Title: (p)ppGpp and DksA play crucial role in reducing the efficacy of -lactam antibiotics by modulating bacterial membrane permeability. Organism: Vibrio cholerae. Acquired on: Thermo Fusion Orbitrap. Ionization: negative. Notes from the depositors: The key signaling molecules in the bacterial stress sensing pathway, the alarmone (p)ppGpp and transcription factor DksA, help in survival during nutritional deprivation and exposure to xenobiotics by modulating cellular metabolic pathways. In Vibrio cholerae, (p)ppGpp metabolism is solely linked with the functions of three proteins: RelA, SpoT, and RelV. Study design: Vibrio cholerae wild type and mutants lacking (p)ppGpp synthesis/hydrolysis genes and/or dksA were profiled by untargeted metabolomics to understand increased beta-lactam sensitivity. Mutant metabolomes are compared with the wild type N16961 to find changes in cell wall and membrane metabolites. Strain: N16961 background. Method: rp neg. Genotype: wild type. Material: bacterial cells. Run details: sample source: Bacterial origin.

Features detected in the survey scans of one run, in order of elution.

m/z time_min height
167.9316 11.96 1.0e4
392.8564 11.96 1.0e4
326.8659 11.96 1.0e4
404.8820 11.96 9.9e3
338.8940 11.96 9.4e3
146.9008 11.96 9.0e3
336.8947 11.96 8.9e3
702.8103 11.96 7.5e3
192.8895 11.96 7.3e3
183.9145 11.96 7.3e3
311.8755 11.96 6.6e3
545.2291 11.96 6.4e3
354.9094 11.96 6.3e3
583.8254 11.96 6.1e3
386.8395 11.96 6.1e3
208.9365 11.99 2.7e4
200.9196 11.99 2.3e4
175.9687 11.99 2.0e4
243.9563 11.99 1.8e4
158.9284 11.99 1.4e4
140.8678 11.99 1.2e4
201.8482 11.99 1.2e4
311.9437 11.99 1.1e4
634.8229 11.99 1.1e4
91.0140 11.99 1.1e4
324.8689 11.99 1.0e4
185.9112 11.99 9.6e3
406.8811 11.99 9.5e3
464.8556 11.99 7.1e3
441.8927 11.99 6.5e3
587.8373 11.99 5.8e3
494.8362 11.99 5.7e3
396.8516 11.99 5.6e3
266.9103 12.02 2.0e4
268.9072 12.02 1.0e4
560.8865 12.02 9.4e3
396.8911 12.02 8.5e3
256.8814 12.02 7.6e3
225.9267 12.02 7.6e3
298.8876 12.02 7.5e3
473.8523 12.02 5.5e3
474.8691 12.02 5.3e3
504.8647 12.05 2.3e4
463.8962 12.05 2.2e4
402.8852 12.05 1.8e4
323.9095 12.05 1.7e4
524.8498 12.05 1.5e4
384.8629 12.05 1.4e4
394.8533 12.05 1.2e4
572.8521 12.05 1.2e4
660.8251 12.05 1.0e4
899.5063 12.05 9.1e3
452.8510 12.05 8.7e3
571.2447 12.05 7.9e3
614.2734 12.05 6.7e3
441.9017 12.05 6.1e3
506.8615 12.05 5.8e3
419.8755 12.05 5.0e3
422.9450 12.05 4.5e3
362.9410 12.08 3.1e4
543.2133 12.08 2.2e4
582.8810 12.08 2.2e4
174.0020 12.08 1.6e4
379.9310 12.08 1.3e4
328.9039 12.08 9.0e3
582.8087 12.08 6.0e3
589.8424 12.08 5.8e3
718.7838 12.08 5.4e3
728.8125 12.08 5.0e3
139.0763 12.08 4.8e3
531.8836 12.11 1.7e4
592.8376 12.11 1.3e4
155.0097 12.11 1.3e4
255.9220 12.11 1.2e4
599.8712 12.11 1.1e4
479.8698 12.11 9.8e3
322.8932 12.11 9.4e3
541.8402 12.11 6.8e3
712.8389 12.14 9.7e3
430.9285 12.14 9.1e3
547.8575 12.14 8.8e3
520.8384 12.14 8.5e3
390.8807 12.14 8.0e3
521.8549 12.14 6.9e3
498.9161 12.14 6.6e3
485.8871 12.14 5.9e3
527.8719 12.14 5.2e3
542.8568 12.14 4.5e3
231.8958 12.14 3.7e3
469.9131 12.17 1.3e4
349.9122 12.17 1.2e4
308.9164 12.17 1.1e4
114.9897 12.17 9.3e3
588.8260 12.17 7.7e3
420.2507 12.17 5.8e3
724.8011 12.17 5.2e3
339.8834 12.17 4.9e3
614.8282 12.17 4.3e3
187.9344 12.17 4.3e3
154.9741 12.20 3.1e4
462.8797 12.20 2.3e4
244.9716 12.20 1.5e4
240.9288 12.20 1.4e4
468.8969 12.20 1.2e4
510.8816 12.20 8.9e3
640.8398 12.20 8.7e3
166.9941 12.20 8.1e3
417.8996 12.20 8.0e3
666.8422 12.20 8.0e3
239.9876 12.20 6.7e3
325.9066 12.20 6.2e3
454.8488 12.20 3.8e3
265.9508 12.23 3.3e4
332.9222 12.23 1.9e4
598.8547 12.23 1.4e4
391.8969 12.23 8.3e3
537.9007 12.23 7.7e3
91.2348 12.23 7.2e3
281.9249 12.23 5.1e3
313.8807 12.23 4.9e3
374.9067 12.26 2.0e4
520.9105 12.26 1.5e4
91.0141 12.26 1.4e4
578.8693 12.26 6.3e3
553.8747 12.26 6.2e3
458.8685 12.26 5.7e3
254.9058 12.26 5.3e3
621.8623 12.26 4.5e3
181.0717 12.26 4.2e3
264.9346 12.29 2.1e4
280.9383 12.29 1.5e4
400.9095 12.29 1.4e4
204.9567 12.29 1.2e4
650.8684 12.29 1.2e4
196.9470 12.29 6.0e3
376.9038 12.29 5.7e3
147.9700 12.29 5.1e3
444.8905 12.29 4.6e3
530.8673 12.32 1.8e4
442.8941 12.32 1.3e4
202.9610 12.32 5.0e3
279.8568 12.32 4.4e3
708.8271 12.32 4.3e3
420.8999 12.32 4.1e3
333.9383 12.35 3.0e4
162.9398 12.35 1.1e4
282.9410 12.35 5.8e3
118.9306 12.35 5.2e3
126.9791 12.35 5.1e3
145.9496 12.35 4.9e3
480.8864 12.35 3.6e3
604.8723 12.38 7.1e3
231.9555 12.38 4.0e3
192.9934 12.40 2.9e4
452.9230 12.40 2.8e4
147.9628 12.40 1.3e4
114.9896 12.40 1.0e4
184.9503 12.40 1.0e4
536.8845 12.40 1.0e4
211.9181 12.40 8.6e3
181.9766 12.40 7.5e3
330.9209 12.40 5.5e3
130.9575 12.40 5.3e3
526.8557 12.40 5.1e3
146.9828 12.40 4.1e3
537.8284 12.40 3.1e3
401.9257 12.43 1.8e4
201.9324 12.43 9.2e3
218.9345 12.43 3.9e3
475.8587 12.43 3.4e3
112.9990 12.46 1.4e4
320.9534 12.46 1.0e4
459.8844 12.46 8.0e3
367.9069 12.46 3.9e3
143.9353 12.46 3.4e3
131.9799 12.46 3.3e3
148.0613 12.46 3.2e3
617.2235 12.46 2.8e3
410.8652 12.49 4.7e3
317.8306 12.49 4.5e3
172.9578 12.49 4.5e3
90.7736 12.49 4.3e3
91.0116 12.52 1.2e4
177.9569 12.52 1.1e4
588.8981 12.52 9.0e3
112.9708 12.52 3.4e3
656.8856 12.52 3.3e3
91.2349 12.55 7.3e3
407.8708 12.55 4.7e3
595.8593 12.55 3.3e3
91.2345 12.55 3.1e3
90.9934 12.58 1.5e4
142.9960 12.58 4.5e3
241.0106 12.58 3.0e3
143.1076 12.58 2.9e3
605.8884 12.61 4.8e3
193.9519 12.61 3.5e3
220.9660 12.61 3.0e3
176.9622 12.61 2.8e3
270.9710 12.64 2.6e4
